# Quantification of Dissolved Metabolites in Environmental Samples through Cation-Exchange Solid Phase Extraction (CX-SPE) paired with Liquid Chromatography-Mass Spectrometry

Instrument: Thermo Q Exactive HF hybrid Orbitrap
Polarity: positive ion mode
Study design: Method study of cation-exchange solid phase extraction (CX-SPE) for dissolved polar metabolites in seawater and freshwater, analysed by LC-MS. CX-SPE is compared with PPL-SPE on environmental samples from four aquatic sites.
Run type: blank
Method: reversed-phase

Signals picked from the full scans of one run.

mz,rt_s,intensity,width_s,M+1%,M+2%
164.020,54,2.4e5,1,-,-
183.514,54,1.8e5,1,-,-
97.084,54,1.6e5,1,-,-
244.064,54,1.4e5,2,-,-
112.076,54,5.0e5,2,-,-
222.079,54,4.3e5,2,-,-
180.066,54,3.7e5,2,-,-
156.102,54,3.1e5,3,-,-
170.081,54,2.9e5,2,-,-
127.050,54,2.8e5,2,-,-
99.056,54,2.6e5,2,-,-
199.108,54,2.2e5,3,-,-
187.108,54,2.1e5,2,-,-
167.082,54,2.0e5,4,-,-
256.028,54,1.9e5,1,-,-
367.071,54,1.7e5,1,-,-
137.071,54,1.7e5,2,-,-
129.066,54,1.7e5,2,-,-
184.097,54,1.6e5,6,-,-
215.073,54,1.5e5,2,-,-
247.100,54,1.3e5,1,-,-
109.065,54,1.3e5,2,-,-
170.092,54,1.1e5,2,-,-
175.050,54,9.9e4,4,-,-
109.076,54,9.8e4,1,-,-
130.050,54,5.0e5,2,-,-
176.092,54,4.4e5,2,-,-
164.071,54,3.9e5,2,-,-
158.092,54,3.6e5,2,-,-
159.113,54,3.3e5,2,-,-
219.105,54,3.3e5,2,-,-
186.113,54,2.7e5,9,-,-
274.111,54,2.7e5,2,-,-
156.138,54,2.6e5,2,-,-
102.128,54,2.2e5,2,-,-
168.066,54,2.1e5,4,-,-
172.133,54,2.1e5,3,-,-
233.059,54,2.0e5,2,-,-
187.006,54,1.9e5,1,-,-
196.060,54,1.9e5,3,-,-
213.124,54,1.6e5,4,-,-
210.076,54,1.6e5,3,-,-
212.092,54,1.6e5,3,-,-
293.995,54,1.6e5,2,-,-
159.011,54,1.6e5,10,-,-
300.181,54,1.5e5,14,-,-
223.108,54,1.4e5,4,-,-
314.973,54,1.4e5,2,-,-
141.102,54,1.2e5,3,-,-
197.092,54,1.2e5,3,-,-
211.108,54,1.1e5,3,-,-
181.061,54,9.8e4,2,-,-
229.118,54,9.7e4,3,-,-
204.123,54,9.6e4,1,-,-
200.092,54,9.0e4,15,-,-
126.092,55,4.8e5,3,-,-
229.089,55,4.6e5,3,-,-
317.012,55,4.6e5,2,-,-
497.973,55,4.5e5,2,-,-
105.049,55,4.5e5,2,-,-
258.043,55,4.2e5,2,-,-
232.064,55,4.1e5,2,-,-
252.123,55,4.1e5,4,-,-
270.170,55,3.9e5,2,-,-
425.009,55,3.2e5,2,-,-
178.086,55,3.0e5,2,-,-
232.027,55,2.8e5,1,-,-
326.996,55,2.8e5,3,-,-
206.048,55,2.6e5,1,-,-
198.113,55,2.4e5,8,-,-
203.016,55,2.4e5,1,-,-
226.107,55,2.1e5,3,-,-
274.165,55,2.1e5,2,-,-
162.076,55,2.1e5,2,-,-
282.134,55,2.0e5,2,-,-
185.092,55,2.0e5,3,-,-
246.043,55,1.9e5,2,-,-
200.103,55,1.9e5,2,-,-
240.033,55,1.9e5,2,-,-
313.007,55,1.7e5,2,-,-
256.118,55,1.7e5,3,-,-
300.144,55,1.6e5,4,-,-
249.061,55,1.5e5,2,-,-
244.118,55,1.5e5,2,-,-
314.160,55,1.4e5,3,-,-
264.127,55,1.4e5,2,-,-
195.077,55,1.4e5,3,-,-
222.076,55,1.3e5,2,-,-
236.092,55,1.3e5,3,-,-
345.007,55,1.3e5,2,-,-
183.077,55,1.2e5,3,-,-
209.092,55,1.2e5,4,-,-
254.102,55,1.2e5,3,-,-
182.045,55,1.0e5,2,-,-
198.076,55,9.3e4,2,-,-
242.103,55,8.9e4,4,-,-
184.061,55,8.7e4,3,-,-
266.102,55,8.6e4,2,-,-
211.071,55,8.1e4,1,-,-
238.107,55,5.1e5,3,-,-
